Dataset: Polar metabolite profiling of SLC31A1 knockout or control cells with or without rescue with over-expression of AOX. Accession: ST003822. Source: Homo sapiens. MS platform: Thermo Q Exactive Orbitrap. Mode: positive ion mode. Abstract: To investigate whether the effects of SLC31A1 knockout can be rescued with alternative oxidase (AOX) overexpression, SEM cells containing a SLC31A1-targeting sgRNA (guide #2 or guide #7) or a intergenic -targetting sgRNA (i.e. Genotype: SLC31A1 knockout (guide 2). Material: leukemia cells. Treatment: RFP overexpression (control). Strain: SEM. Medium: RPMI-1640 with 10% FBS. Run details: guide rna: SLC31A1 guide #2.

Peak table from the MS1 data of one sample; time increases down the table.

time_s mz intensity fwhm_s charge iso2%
52 182.190 1.1e5 62 1 -
89 909.541 1.5e5 8 - -
89 385.273 1.1e5 9 - -
89 336.325 1.1e5 25 - -
89 884.538 1.0e5 6 - -
89 339.288 1.0e5 11 - -
89 810.521 6.1e4 8 - -
89 862.549 5.6e4 6 - -
89 194.085 3.8e4 8 - -
91 887.558 4.0e5 10 1 -
91 814.555 3.3e5 10 1 -
91 880.584 3.2e5 10 1 -
91 885.542 2.1e5 8 1 -
91 625.515 2.0e5 10 1 -
91 605.550 1.9e5 10 1 -
91 869.365 1.7e5 7 - -
91 932.618 1.7e5 9 - -
91 603.534 1.7e5 12 1 -
91 930.603 1.7e5 9 1 -
91 577.517 1.6e5 9 1 -
91 943.412 1.6e5 7 - -
91 876.553 1.4e5 10 1 -
91 886.396 1.3e5 10 - -
91 100.509 1.3e5 9 - -
91 87.839 1.2e5 12 - -
91 863.557 7.5e4 8 - -
91 599.503 6.3e4 6 - -
92 663.451 4.3e5 10 1 -
92 776.548 4.0e5 13 1 -
92 885.361 3.7e5 7 1 -
92 654.329 3.6e5 10 1 -
92 674.280 3.5e5 10 1 -
92 882.597 3.0e5 12 1 -
92 901.339 2.2e5 7 1 -
92 721.502 2.0e5 12 - -
92 691.307 1.9e5 9 - -
92 676.295 1.5e5 13 - -
92 695.353 1.4e5 7 - -
92 672.269 1.4e5 12 - -
92 732.336 1.3e5 6 - -
92 610.179 1.3e5 15 - -
92 637.301 9.8e4 10 - -
92 251.047 7.7e4 7 - -
94 90.065 3.6e5 6 - -
94 684.197 2.8e5 10 - -
94 520.508 2.1e5 9 1 -
94 722.505 2.1e5 10 1 -
94 685.198 2.1e5 10 1 39
94 81.505 2.1e5 10 - -
94 190.050 2.1e5 24 - -
94 774.534 1.9e5 7 - -
94 738.538 1.8e5 15 - -
94 536.504 1.8e5 9 - -
94 884.606 1.7e5 16 - -
94 84.507 1.7e5 6 - -
94 446.992 1.7e5 7 - -
94 870.989 1.5e5 6 - -
94 658.289 1.1e5 10 - -
94 80.502 8.8e4 15 - -
94 85.505 8.7e4 19 - -
95 740.518 4.3e5 13 1 -
95 312.325 4.1e5 12 - -
95 804.548 4.0e5 12 1 -
95 854.561 3.9e5 12 1 -
95 86.951 3.5e5 15 - -
95 716.518 3.4e5 12 1 -
95 824.611 3.4e5 16 - -
95 421.317 3.2e5 12 - -
95 87.623 2.9e5 7 - -
95 84.396 2.9e5 16 - -
95 742.533 2.9e5 22 1 -
95 90.177 2.8e5 13 - -
95 87.397 2.7e5 6 - -
95 89.953 2.6e5 13 - -
95 466.174 2.2e5 9 - -
95 392.253 2.2e5 13 - -
95 820.579 2.1e5 13 1 -
95 457.303 2.0e5 13 - -
95 92.732 1.9e5 13 - -
95 352.320 1.9e5 15 - -
95 702.536 1.8e5 13 - -
95 728.518 1.8e5 13 - -
95 764.551 1.8e5 12 - -
95 743.574 1.7e5 15 - -
95 87.734 1.7e5 9 - -
95 401.205 1.7e5 19 - -
95 87.063 1.6e5 15 - -
95 758.214 1.6e5 12 1 47
95 85.394 1.5e5 28 - -
95 90.290 1.4e5 28 - -
95 89.840 1.3e5 19 - -
95 878.564 1.3e5 12 - -
95 778.530 1.3e5 7 1 -
95 92.956 1.3e5 10 - -
95 85.398 1.2e5 6 - -
95 690.501 1.1e5 16 - -
95 403.304 1.1e5 6 - -
95 692.517 1.1e5 25 - -
95 738.503 1.0e5 6 - -
95 81.169 1.0e5 7 - -
95 81.617 9.7e4 18 - -
95 816.584 9.6e4 10 - -
95 92.844 9.5e4 15 - -
95 93.068 9.3e4 9 - -
95 83.617 9.2e4 30 - -
95 85.842 9.0e4 10 - -
95 85.170 8.5e4 9 - -
95 86.950 8.2e4 12 - -
95 92.620 6.7e4 10 - -
97 720.547 3.6e5 24 - -
97 754.529 3.4e5 16 1 -
97 87.175 3.0e5 7 - -
97 822.595 2.7e5 15 1 -
97 864.637 2.2e5 30 1 -
97 279.159 1.7e5 15 - -
97 84.283 1.5e5 19 - -
97 313.143 1.4e5 9 - -
97 89.618 1.3e5 9 - -
97 502.041 1.1e5 28 - -
97 826.625 1.1e5 24 - -
97 888.639 1.1e5 9 - -
97 82.727 7.5e4 22 - -
97 702.503 7.4e4 16 - -
98 275.112 3.4e5 10 - -
98 81.392 1.9e5 22 - -
98 308.279 1.6e5 13 - -
98 740.554 1.5e5 16 1 -
98 415.210 1.4e5 12 - -
98 79.840 1.2e5 12 - -
98 886.623 1.2e5 9 - -
98 88.288 1.2e5 19 - -
98 305.268 1.0e5 28 - -
98 81.170 9.6e4 9 - -
98 313.321 7.4e4 7 - -
98 818.565 6.9e4 15 - -
98 682.555 6.8e4 10 - -
98 89.952 5.5e4 9 - -
99 678.500 3.7e5 15 1 -
99 690.536 3.4e5 19 1 -
99 719.537 3.3e5 31 - -
99 742.571 2.9e5 18 - -
99 801.614 2.5e5 31 1 -
99 293.196 2.4e5 13 - -
99 782.595 2.2e5 33 1 -
99 327.007 2.0e5 13 - -
99 329.004 2.0e5 25 - -
99 387.192 1.8e5 24 - -
99 184.069 1.7e5 28 - -
99 470.067 1.7e5 25 - -
99 368.263 1.7e5 9 - -
99 530.288 1.7e5 12 - -
99 125.000 1.6e5 28 - -
99 84.731 1.6e5 21 - -
99 294.227 1.6e5 16 - -
99 277.200 1.6e5 18 - -
99 291.253 1.5e5 12 - -
99 87.509 1.5e5 28 - -
99 81.618 1.4e5 25 - -
99 432.236 1.2e5 28 - -
99 88.512 1.1e5 12 - -
99 727.540 1.1e5 31 - -
99 77.038 1.0e5 19 - -
99 159.065 9.9e4 19 - -
99 731.573 8.8e4 69 - -
99 85.398 8.8e4 15 - -
99 424.026 7.7e4 19 - -
99 806.600 7.5e4 13 - -
99 82.731 5.9e4 7 - -
101 689.552 2.8e5 15 - -
101 264.159 2.1e5 10 - -
101 384.294 1.5e5 28 - -
101 82.951 1.2e5 33 - -
101 890.656 1.2e5 9 - -
101 277.237 1.1e5 18 - -
101 818.635 1.0e5 58 - -
101 195.138 9.3e4 34 - -
101 664.525 9.1e4 16 - -
101 463.364 9.1e4 16 - -
101 255.123 8.4e4 9 - -
101 714.538 8.4e4 12 - -
101 90.401 6.3e4 16 - -
101 83.062 5.8e4 6 - -
102 239.128 2.3e5 27 - -
102 358.367 1.8e5 37 - -
102 729.587 1.7e5 16 - -
102 310.222 1.6e5 15 - -
102 279.180 1.4e5 25 - -
102 296.206 9.1e4 22 - -
102 294.263 7.3e4 6 - -
104 721.587 2.3e5 46 - -
104 78.285 1.9e5 9 - -
104 721.552 1.3e5 30 - -
104 825.651 1.2e5 33 - -
104 269.138 1.1e5 12 - -
104 137.096 7.7e4 40 - -
105 309.226 4.1e5 27 - -
105 192.138 1.6e5 31 - -
105 749.576 1.1e5 28 - -
105 78.173 1.0e5 25 - -
105 466.328 8.8e4 9 - -
105 167.107 8.3e4 43 - -
107 482.323 1.6e5 15 - -
107 295.211 1.6e5 30 - -
107 508.376 1.4e5 18 - -
107 330.336 1.2e5 21 - -
107 733.583 1.0e5 16 - -
107 866.653 9.4e4 40 - -
107 317.127 7.9e4 22 - -
107 803.629 6.2e4 18 - -
108 522.355 3.5e5 12 1 -
108 731.601 2.7e5 31 - -
108 760.634 1.6e5 25 - -
108 510.391 1.5e5 13 - -
108 78.285 1.5e5 15 - -
108 717.586 1.3e5 25 - -
108 90.177 1.3e5 16 - -
108 373.174 1.3e5 25 - -
108 786.652 1.3e5 9 - -
108 758.591 1.3e5 21 - -
108 326.253 1.1e5 27 - -
108 155.107 8.8e4 30 - -
110 496.339 4.4e5 16 1 -
110 748.570 3.9e5 33 - -
110 791.618 3.4e5 49 - -
110 824.646 2.2e5 48 - -
110 207.159 1.6e5 25 - -
110 841.640 1.5e5 30 - -
110 810.675 1.2e5 24 - -
110 82.955 1.1e5 33 - -
110 520.332 1.0e5 24 - -
110 446.991 9.8e4 15 - -
110 564.357 8.1e4 7 - -
110 139.075 8.0e4 25 - -
110 88.512 7.2e4 19 - -
110 763.525 6.9e4 13 - -
110 438.971 6.5e4 7 - -
111 780.582 3.2e5 52 - -
111 605.549 1.2e5 22 - -
111 728.553 1.1e5 34 - -
111 128.143 8.5e4 22 - -
111 220.133 8.1e4 6 - -
111 254.211 7.2e4 22 - -
113 754.562 3.9e5 37 1 -
113 972.726 8.3e4 28 - -
114 748.608 4.3e5 55 - -
114 87.734 2.5e5 31 - -
114 811.662 1.5e5 45 - -
114 306.125 1.4e5 13 - -
114 193.159 1.3e5 55 - -
114 843.655 1.1e5 21 - -
114 278.094 1.0e5 12 - -
114 237.112 8.1e4 9 - -
114 482.360 7.8e4 9 - -
114 868.669 6.5e4 21 - -
114 892.671 6.3e4 13 - -
114 150.027 5.6e4 9 - -
114 90.514 5.1e4 9 - -
116 501.115 2.1e5 13 - -
116 799.632 2.0e5 48 - -
116 781.586 1.6e5 51 - -
116 91.054 9.4e4 24 - -
116 322.294 8.8e4 10 - -
116 270.103 8.4e4 13 - -
116 181.122 6.7e4 27 - -
116 114.037 6.6e4 22 - -
116 826.662 5.7e4 24 - -
116 300.289 5.1e4 15 - -
117 393.158 1.7e5 27 - -
117 209.154 1.4e5 45 - -
117 648.625 1.2e5 22 - -
117 255.123 7.3e4 13 - -
117 272.222 6.4e4 24 - -
117 310.230 6.1e4 9 - -
119 730.569 2.5e5 54 - -
119 330.053 1.6e5 25 - -
119 476.306 1.6e5 22 - -
119 749.614 1.3e5 51 - -
119 380.164 1.2e5 37 - -
119 225.196 9.6e4 28 - -
119 290.269 7.5e4 28 - -
119 281.139 7.3e4 19 - -
119 255.159 7.0e4 15 - -
119 213.160 6.6e4 28 - -
119 191.143 6.1e4 15 - -
119 240.196 4.3e4 7 - -
120 356.013 1.9e5 13 - -
120 473.082 1.9e5 12 - -
120 214.180 1.6e5 37 - -
120 378.986 1.4e5 18 - -
120 487.099 1.3e5 25 - -
120 258.206 6.2e4 9 - -
122 352.131 1.5e5 37 - -
122 241.170 9.7e4 18 - -
122 285.094 8.4e4 88 - -
122 217.107 8.2e4 31 - -
122 312.114 6.6e4 30 - -
122 252.060 5.7e4 8 - -
122 756.578 5.7e4 15 - -
123 163.133 1.6e5 28 - -
125 309.126 2.7e5 21 1 -
125 357.087 2.3e5 25 - -
125 250.063 1.8e5 17 - -
125 403.123 1.6e5 27 - -
125 380.036 1.5e5 22 - -
125 252.189 1.1e5 25 - -
125 373.060 9.2e4 11 - -
125 163.148 6.7e4 21 - -
125 136.112 6.1e4 14 - -
125 774.534 5.0e4 14 - -
125 260.186 4.6e4 14 - -
126 211.169 1.1e5 27 - -
126 223.180 1.0e5 21 - -
126 220.133 8.1e4 12 - -
126 514.138 7.3e4 15 - -
126 266.173 7.1e4 9 - -
126 227.164 6.7e4 19 - -
126 181.159 6.6e4 11 - -
128 198.185 2.1e5 24 - -
128 220.108 1.5e5 14 - -
128 216.196 1.3e5 27 - -
128 475.091 1.3e5 23 - -
128 517.121 1.2e5 12 - -
128 302.243 1.2e5 18 - -
128 343.294 1.1e5 14 - -
128 245.103 7.8e4 14 - -
128 308.233 4.1e4 9 - -
129 193.061 3.8e5 15 - -
129 237.170 2.5e5 27 - -
129 252.098 2.0e5 14 - -
129 180.102 1.9e5 18 - -
129 432.279 1.6e5 24 - -
129 180.175 1.4e5 17 - -
129 450.320 8.8e4 11 - -
129 432.309 8.1e4 12 - -
129 243.207 5.8e4 11 - -
129 414.299 5.7e4 6 - -
129 270.170 5.6e4 9 - -
129 350.070 5.6e4 15 - -
129 882.599 5.4e4 9 - -
131 193.144 3.6e5 12 - -
131 388.253 2.2e5 23 - -
131 516.008 1.8e5 11 - -
131 236.047 1.8e5 15 - -
131 331.139 1.2e5 30 - -
131 223.154 1.1e5 12 - -
131 183.102 9.3e4 18 - -
131 208.170 8.9e4 33 - -
131 297.134 8.2e4 21 - -
131 721.502 7.9e4 12 - -
131 238.044 7.3e4 8 - -
131 158.118 7.0e4 18 - -
131 158.081 6.9e4 12 - -
131 468.973 6.8e4 14 - -
131 184.170 6.3e4 11 - -
132 232.108 3.6e5 15 - -
132 122.096 2.5e5 75 - -
132 230.175 2.4e5 14 - -
132 230.092 2.3e5 12 - -
132 207.124 2.2e5 12 - -
132 206.092 2.1e5 14 - -
132 451.062 9.9e4 11 - -
132 268.960 8.5e4 8 - -
132 164.074 7.7e4 6 - -
132 210.170 7.1e4 8 - -
132 167.118 6.3e4 8 - -
132 193.134 6.1e4 17 - -
134 231.124 3.6e5 14 - -
134 344.227 2.2e5 18 - -
134 427.094 2.0e5 12 - -
134 165.102 1.5e5 17 - -
134 299.063 1.3e5 9 - -
134 250.132 1.1e5 12 - -
134 260.134 1.1e5 12 - -
134 100.063 8.1e4 9 - -
134 219.113 7.3e4 12 - -
135 300.201 3.4e5 12 - -
135 164.082 2.0e5 73 - -
135 224.029 1.9e5 10 - -
135 283.175 1.9e5 14 - -
135 248.103 1.5e5 69 - -
135 223.140 1.2e5 7 - -
135 198.113 1.1e5 48 - -
135 156.081 9.3e4 11 - -
135 251.175 8.4e4 14 - -
135 870.686 7.4e4 42 - -
135 209.138 7.1e4 17 - -
135 249.148 6.1e4 6 - -
135 135.102 5.8e4 8 - -
137 277.081 2.5e5 12 - -
137 338.097 2.3e5 12 - -
137 247.119 1.7e5 20 - -
137 249.124 1.5e5 10 - -
137 817.645 1.5e5 49 - -
137 176.082 1.4e5 24 - -
137 260.103 1.3e5 20 - -
137 484.036 1.0e5 6 - -
137 400.242 1.0e5 12 - -
137 156.138 9.3e4 52 - -
137 259.150 9.0e4 6 - -
137 313.967 8.6e4 7 - -
